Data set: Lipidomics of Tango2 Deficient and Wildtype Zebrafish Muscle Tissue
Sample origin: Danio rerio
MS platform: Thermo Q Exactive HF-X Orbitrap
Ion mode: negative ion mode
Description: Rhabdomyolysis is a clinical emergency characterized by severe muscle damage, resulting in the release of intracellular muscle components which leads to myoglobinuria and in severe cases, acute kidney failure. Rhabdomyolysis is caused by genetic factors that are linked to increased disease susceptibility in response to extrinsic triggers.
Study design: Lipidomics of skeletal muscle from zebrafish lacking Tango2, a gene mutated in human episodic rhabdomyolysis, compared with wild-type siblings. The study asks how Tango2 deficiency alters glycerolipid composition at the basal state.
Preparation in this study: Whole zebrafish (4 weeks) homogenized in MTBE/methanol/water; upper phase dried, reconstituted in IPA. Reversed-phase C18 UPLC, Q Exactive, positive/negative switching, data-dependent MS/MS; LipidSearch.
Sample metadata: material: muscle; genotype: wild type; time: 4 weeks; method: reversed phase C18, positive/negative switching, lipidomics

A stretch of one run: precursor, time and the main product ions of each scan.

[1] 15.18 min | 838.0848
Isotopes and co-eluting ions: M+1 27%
strong (>30%): 838.0817 60.9446 701.6730 283.2657
medium (5-30%): 152.9952 681.5649 486.8814 213.9729 75.9927 103.8982

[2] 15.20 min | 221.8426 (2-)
strong (>30%): 221.8425
medium (5-30%): 162.8386 176.8368
weak (<5%): 203.8311 204.8837 219.8461 186.8725 203.8753 141.8671 202.8862 118.8989 60.9493 121.0282 99.9247 176.9051

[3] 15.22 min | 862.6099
strong (>30%): 214.9953
medium (5-30%): 60.9526 213.0152 112.0720 423.1667 737.8621 263.9279 80.0910

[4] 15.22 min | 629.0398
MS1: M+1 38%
strong (>30%): 629.0394
weak (<5%): 60.9502 501.0147 609.0298 219.1893 372.0083 355.6961 244.1206 145.1281 94.9526 101.1078

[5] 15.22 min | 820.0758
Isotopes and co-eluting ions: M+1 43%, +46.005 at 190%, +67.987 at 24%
strong (>30%): 820.0764
medium (5-30%): 60.9481 702.9737 732.0878 125.9315

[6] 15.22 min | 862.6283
strong (>30%): 213.0144 435.0235
medium (5-30%): 367.0175 347.0126 387.0251 218.9724 580.0519 193.0084 650.0580 434.0255 682.0424 218.9468 405.0157
weak (<5%): 327.0079

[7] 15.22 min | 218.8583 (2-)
strong (>30%): 160.8415 198.9996 174.9902 178.9921 201.8347 198.9817
medium (5-30%): 158.8921 170.9871 142.8973 154.9922 175.0368 60.5977 159.8928 190.9920 172.8838 199.0172 157.8844 61.9873

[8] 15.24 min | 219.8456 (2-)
strong (>30%): 219.8455
medium (5-30%): 160.8416
weak (<5%): 202.8870 184.8754 201.8792 201.8351 129.8664 159.8932 174.8413 143.8979 60.9487

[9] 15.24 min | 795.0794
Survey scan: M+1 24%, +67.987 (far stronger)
strong (>30%): 795.0821 60.9502 702.1387 60.9467 702.2570
medium (5-30%): 177.2133 601.0717 363.3479 213.0142 82.0958 56.0830

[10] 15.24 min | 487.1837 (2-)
strong (>30%): 259.1072 215.0511 73.0397 487.1816 215.0244
medium (5-30%): 60.9326 426.9866 85.0398 60.9356 173.0580 173.0755 113.5663 123.0357 482.8086 176.7579 233.9772 185.0510 130.2973

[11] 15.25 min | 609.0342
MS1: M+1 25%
strong (>30%): 609.0330 215.0315
medium (5-30%): 60.9330 60.9300
weak (<5%): 290.8485 86.9357

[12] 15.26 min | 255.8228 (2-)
strong (>30%): 219.8455

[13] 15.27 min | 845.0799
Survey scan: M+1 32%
strong (>30%): 845.0794 218.9469 218.9713
medium (5-30%): 821.2366 476.1958 742.9649 90.8768 273.7508

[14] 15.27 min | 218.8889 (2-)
strong (>30%): 160.8416 215.2057 199.0005 174.9897 178.9924 201.8344
medium (5-30%): 198.9818 190.9924 170.9866 60.8795 132.9897 60.8829 175.0380 201.8799 129.8667 158.8927 202.8860 157.8849

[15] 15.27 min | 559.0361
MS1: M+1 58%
strong (>30%): 559.0362
weak (<5%): 60.9487 301.7098 539.0210 519.0095 392.0023 443.6722 546.7926 225.8366 465.1816

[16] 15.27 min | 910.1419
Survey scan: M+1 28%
strong (>30%): 301.7059 702.3066 736.4158
medium (5-30%): 229.7785 243.7700 96.8635

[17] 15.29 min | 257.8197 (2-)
strong (>30%): 221.8425 219.8456

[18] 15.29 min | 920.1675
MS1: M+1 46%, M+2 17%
strong (>30%): 897.4763 702.7189 213.0131 393.3983 361.2540 422.8284 127.8736

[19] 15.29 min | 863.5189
strong (>30%): 702.4493 60.9468 213.0147 705.4118 601.2281 465.9365 404.6690 97.8780 271.2054 402.3036 783.0237 77.8958

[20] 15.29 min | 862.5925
strong (>30%): 215.8911
medium (5-30%): 213.0141 471.7799 137.9943 64.0942

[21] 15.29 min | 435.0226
strong (>30%): 435.0232
weak (<5%): 215.8819 327.0055 415.0194 347.0119 395.0068 152.9955 307.0008

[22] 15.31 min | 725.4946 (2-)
strong (>30%): 281.2493 279.2338
medium (5-30%): 152.9955 216.9634 255.2326 282.2505 277.2155 216.9900 280.2353
weak (<5%): 1089.9742 288.0418 278.2207 819.8923 104.7409 279.2022 719.1710 221.2509

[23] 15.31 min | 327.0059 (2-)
strong (>30%): 327.0054
medium (5-30%): 307.0003 286.9929
weak (<5%): 60.9564 60.9531 309.2431 70.0409 60.6688 54.5898 81.0594 78.9061

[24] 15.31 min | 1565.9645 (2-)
strong (>30%): 710.6342 301.6528 1112.9382 381.9409 1473.3157 133.4906 308.0041 496.3582

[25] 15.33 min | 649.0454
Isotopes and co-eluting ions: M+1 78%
strong (>30%): 649.0464
medium (5-30%): 435.0233
weak (<5%): 629.0397 347.0126 213.0145 367.0187 60.9502 387.0247 580.0476 434.0286 521.0186 189.2070 436.0287 60.9470 57.0395

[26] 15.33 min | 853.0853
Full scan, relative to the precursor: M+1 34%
strong (>30%): 853.0886
medium (5-30%): 213.0151 60.9497 702.1835 640.4600 60.9466 235.1138 278.0259 269.2881

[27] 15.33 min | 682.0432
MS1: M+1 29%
strong (>30%): 453.0336 682.0432 213.0141
medium (5-30%): 143.0107 650.0514 229.0094 239.0124

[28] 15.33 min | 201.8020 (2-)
strong (>30%): 164.8357 201.8019 166.8327

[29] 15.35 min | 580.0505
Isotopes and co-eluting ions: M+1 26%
strong (>30%): 580.0502
medium (5-30%): 367.0357
weak (<5%): 559.0349 491.0490 560.0420 347.0307 472.0336

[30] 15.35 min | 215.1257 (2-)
strong (>30%): 125.8726 182.8592 194.9884 166.9920 215.1282
medium (5-30%): 157.8630 171.1028 197.1181 60.9543 128.9951 159.0428 116.9948 153.1279 126.8805 195.0066 60.9510 164.9958 141.3401

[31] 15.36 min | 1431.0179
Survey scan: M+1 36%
strong (>30%): 255.2344 152.9953 281.2493 219.0495 282.2513 219.0759 391.2271
medium (5-30%): 256.2372 307.2625 1004.0410 184.9501 564.9364 214.0614 490.2985

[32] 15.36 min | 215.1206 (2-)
strong (>30%): 125.8725 182.8592 194.9874 166.9924 157.8627
medium (5-30%): 219.0574 195.0075 197.1184 128.9948 159.0427 171.1028 153.1279 125.0972 126.8805 116.9951 153.0911 141.1411 146.4159

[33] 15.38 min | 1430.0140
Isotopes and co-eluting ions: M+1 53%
strong (>30%): 255.2337 281.2494 152.9951
medium (5-30%): 307.2624 391.2248 398.9388 702.2646 456.4842 702.1490 253.2152 238.1508 279.2295 298.7377 125.1601

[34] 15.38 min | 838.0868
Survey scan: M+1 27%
strong (>30%): 218.8832 838.0862 283.2653
medium (5-30%): 705.2991 609.4213 213.0170 550.9236

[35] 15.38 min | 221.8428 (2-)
strong (>30%): 221.8425
medium (5-30%): 162.8386 176.8368
weak (<5%): 203.8310 218.8719 204.8830 186.8731 219.8452 176.9052 203.8763 121.0282 118.8988 202.8865 141.8674 99.9247 200.9982 154.9914 161.8932

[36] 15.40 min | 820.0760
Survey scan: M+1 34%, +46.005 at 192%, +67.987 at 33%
strong (>30%): 214.9880 820.0767 215.0145
medium (5-30%): 60.9533 60.9502 313.8680 463.5098 541.5488 444.4635

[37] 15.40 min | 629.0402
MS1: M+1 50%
strong (>30%): 629.0393
medium (5-30%): 214.9754
weak (<5%): 215.0112 609.0325 215.0363 521.0182 214.9460 60.9479 416.0268 60.9510 301.7057 452.0285 482.0266 122.9390 98.8942

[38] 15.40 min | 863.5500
strong (>30%): 60.9542 213.0146 708.9730 424.9373 708.8458 238.9399 492.5013 293.7668 84.0715

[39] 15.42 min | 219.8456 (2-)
strong (>30%): 219.8454
medium (5-30%): 160.8415
weak (<5%): 202.8868 201.8344 201.8789 184.8768 159.8932 143.8978

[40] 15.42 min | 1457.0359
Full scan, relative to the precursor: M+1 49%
strong (>30%): 281.2485 152.9956 282.2507 255.2316 279.2316
medium (5-30%): 537.3923 276.7661 708.8066 480.1978 709.0197 391.2321 270.9963 170.2131

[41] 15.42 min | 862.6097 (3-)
strong (>30%): 701.8330 1470.9215 1520.8917 1822.7267 790.8002 230.0708 353.6635 315.5074

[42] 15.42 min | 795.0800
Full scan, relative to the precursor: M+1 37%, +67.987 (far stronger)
strong (>30%): 795.0818 301.7089 60.9498 60.9468 701.7207 281.2476
medium (5-30%): 213.0147 607.1601

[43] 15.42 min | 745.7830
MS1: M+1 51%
strong (>30%): 281.2495 745.7816 152.9952 78.9580 282.2519 60.9453
medium (5-30%): 255.2340 701.6873 301.7065 169.9382 136.9130 60.9053 256.2364 90.8848 389.1364 53.0081

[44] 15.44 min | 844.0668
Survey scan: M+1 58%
strong (>30%): 218.1031 844.0681
medium (5-30%): 218.1287 402.4398

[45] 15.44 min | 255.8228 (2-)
strong (>30%): 219.8455

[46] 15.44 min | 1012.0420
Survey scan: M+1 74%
strong (>30%): 1012.0319
medium (5-30%): 843.1389 401.3929 75.0026 129.1249

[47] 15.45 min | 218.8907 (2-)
strong (>30%): 160.8416 174.9900 178.9921 199.0006 201.8348 198.9820 190.9932
medium (5-30%): 170.9868 132.9897 175.0371 61.9874 202.8874 154.9913 201.8800 199.0177 157.8847 60.5985 142.9905

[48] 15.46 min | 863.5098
strong (>30%): 218.0644 213.0141
medium (5-30%): 301.6992 134.9836 765.6680 66.0986 157.8275 97.9086

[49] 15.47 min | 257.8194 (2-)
strong (>30%): 221.8425 219.8455

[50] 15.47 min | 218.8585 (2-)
strong (>30%): 215.8825 160.8416 174.9896 198.9996 198.9814 178.9920 215.9091 170.9870 175.0370 60.7698
medium (5-30%): 190.9921 154.9917 158.8929 201.8338 132.9899 61.9874 129.8662 67.8546

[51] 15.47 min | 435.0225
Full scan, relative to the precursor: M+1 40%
strong (>30%): 435.0230
weak (<5%): 415.0211 327.0049 347.0124 152.9956 395.0068 60.9492 374.9904 306.9987

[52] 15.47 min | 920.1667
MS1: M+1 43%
strong (>30%): 920.1567 702.4993 702.6248 454.8917 725.8007 70.0976 80.0814 276.1050

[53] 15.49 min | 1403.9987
strong (>30%): 255.2333 281.2496 152.9952
medium (5-30%): 391.2262 673.4871 409.2350 709.1036 709.2402 417.2405 1093.2218 255.2050 396.8977 335.2306 968.2341
weak (<5%): 114.9957

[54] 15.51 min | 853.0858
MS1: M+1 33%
strong (>30%): 853.0870
medium (5-30%): 60.9493 213.0143 60.9463 171.9220 609.6541 293.2123

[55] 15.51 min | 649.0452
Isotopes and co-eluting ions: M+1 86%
strong (>30%): 649.0461
medium (5-30%): 435.0227
weak (<5%): 60.9480 629.0385 301.7041 387.0261 347.0110 580.0516 367.0206 213.0134 615.7546 288.3355 436.0233 582.2621 237.8428 177.0268 73.0805

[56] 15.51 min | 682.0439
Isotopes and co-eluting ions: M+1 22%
strong (>30%): 453.0338 682.0430 213.0144
medium (5-30%): 143.0109 650.0554 239.0119 229.0101

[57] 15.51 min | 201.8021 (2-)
strong (>30%): 164.8357 201.8019 166.8328
weak (<5%): 159.8933

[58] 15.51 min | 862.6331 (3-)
strong (>30%): 301.7057 702.3528 833.4645 2366.8574 435.0189

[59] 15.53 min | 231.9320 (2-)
strong (>30%): 99.9249 175.9416 115.9199 187.9417 116.9278 143.9514 186.9341 100.9327 129.9358 142.9438
medium (5-30%): 144.9226 84.9378 147.9465 157.9302 218.9245 219.0613 127.8697 113.9406

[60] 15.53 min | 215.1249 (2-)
strong (>30%): 125.8724 182.8598 194.9876 166.9922 157.8633
medium (5-30%): 128.9954 195.0062 60.9542 171.1031 197.1173 159.0423 153.1292 230.6342 60.9508 174.9999 68.0578 167.0095 62.4424

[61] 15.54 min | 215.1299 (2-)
strong (>30%): 125.8725 194.9872 182.8601 166.9916
medium (5-30%): 157.8628 219.0400 215.1293 219.0655 128.9949 171.1028 159.0419 197.1181 116.9948 153.1276 195.0055 164.9947 60.5931 114.1344

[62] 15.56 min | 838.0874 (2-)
strong (>30%): 838.0856 283.2649 301.7089 60.9503 60.9470 702.4122 152.9952
medium (5-30%): 126.7690 116.9620 65.5379 341.8767 685.6247 145.0807 62.8592 62.0852 111.3519 248.9133 127.8270

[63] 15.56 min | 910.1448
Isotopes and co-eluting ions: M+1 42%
strong (>30%): 215.2690
medium (5-30%): 750.7902 321.0557 126.8538 554.0190 213.1446

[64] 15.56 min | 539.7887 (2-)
strong (>30%): 215.2686 146.9381
medium (5-30%): 187.9415 60.8615 190.9281 102.9477 280.8698 174.8783 301.7051 236.8793 218.8698 520.0217 118.9426 162.9329 348.1367 356.1896 55.3857 127.1021

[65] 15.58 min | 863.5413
strong (>30%): 215.0075 214.9812
medium (5-30%): 60.9508 213.0154 122.9343 128.9925

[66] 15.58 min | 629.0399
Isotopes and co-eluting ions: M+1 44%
strong (>30%): 629.0394
weak (<5%): 609.0386 60.9481 501.0182 481.0056 416.0243 452.7148 540.0374 476.4902 321.8101 581.0146 267.9699 60.9512 471.0004 355.4294

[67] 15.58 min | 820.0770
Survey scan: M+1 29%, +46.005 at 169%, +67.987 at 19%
strong (>30%): 820.0815 60.9534 708.9781
medium (5-30%): 269.2507 152.9955 281.2488 78.9580 118.0021 450.2562 527.7335 708.8484 412.6813 197.8266 71.0188

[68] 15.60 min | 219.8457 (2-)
strong (>30%): 219.8455
medium (5-30%): 160.8416
weak (<5%): 201.8349 184.8759 202.8874 201.8791 159.8930 129.8663 158.8857 143.8979 60.9462

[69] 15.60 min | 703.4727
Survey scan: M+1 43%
strong (>30%): 78.9580 375.2321 239.2379 301.7028
medium (5-30%): 393.2433 60.9432 60.9468 281.1432 341.3202 309.0315

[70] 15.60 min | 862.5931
strong (>30%): 708.9688 60.9516 60.9549 708.8259 129.9874 184.1282 682.4890 340.2665 124.9242

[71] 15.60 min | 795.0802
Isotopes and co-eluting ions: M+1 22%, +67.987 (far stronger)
strong (>30%): 795.0829 301.7093
medium (5-30%): 60.9436 702.3663 702.2447 60.9466 562.0894 210.8075 768.1829 289.0452 119.8406

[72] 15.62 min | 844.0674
strong (>30%): 60.9480 702.0646 844.0686 504.9447 306.1343

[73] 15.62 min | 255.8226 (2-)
strong (>30%): 219.8455

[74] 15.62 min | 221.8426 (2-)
strong (>30%): 221.8425
medium (5-30%): 162.8388 176.8364 215.1999
weak (<5%): 203.8318 204.8827 219.8458 203.8761 186.8720 141.8671 176.9050 184.8763 118.8989 202.8872 60.8825 161.8936 239.8535
